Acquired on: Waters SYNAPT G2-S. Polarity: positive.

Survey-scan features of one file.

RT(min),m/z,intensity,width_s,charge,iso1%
10.28,264.928,1.8e2,35,-,-
10.33,377.301,6.6e2,20,-,-
10.33,349.270,6.3e2,20,-,-
10.33,838.839,3.7e2,75,-,-
10.33,810.737,3.6e2,78,-,-
10.33,393.291,2.9e2,47,-,-
10.33,684.199,2.4e2,15,-,-
10.33,289.177,2.2e2,83,-,-
10.33,760.220,1.8e2,31,-,-
10.39,566.892,5.0e2,36,-,-
10.39,190.097,3.3e2,23,-,-
10.39,227.953,3.2e2,35,-,-
10.39,354.893,2.7e2,99,-,-
10.39,514.875,2.6e2,87,-,-
10.39,130.159,2.5e2,103,-,-
10.39,447.903,2.4e2,64,-,-
10.39,166.085,2.3e2,24,-,-
10.39,703.543,2.1e2,35,-,-
10.39,266.174,1.9e2,32,-,-
10.47,524.359,1.4e3,20,-,-
10.47,366.141,4.9e2,55,-,-
10.47,810.755,4.3e2,20,-,-
10.47,291.159,3.2e2,28,-,-
10.47,134.096,2.3e2,43,-,-
10.47,309.165,2.3e2,83,-,-
10.47,289.143,2.1e2,31,-,-
10.47,192.112,1.8e2,44,-,-
10.47,192.175,1.8e2,23,-,-
10.47,163.087,1.7e2,36,-,-
10.47,256.262,1.7e2,24,-,-
10.47,327.177,1.6e2,23,-,-
10.53,498.900,6.4e2,28,-,-
10.53,305.154,4.5e2,39,-,-
10.53,136.088,3.4e2,99,-,-
10.53,147.092,2.8e2,194,-,-
10.53,231.084,2.3e2,52,-,-
10.53,761.736,2.2e2,43,-,-
10.60,832.684,8.7e2,134,-,-
10.60,343.131,7.4e2,28,-,-
10.60,230.138,4.8e2,36,-,-
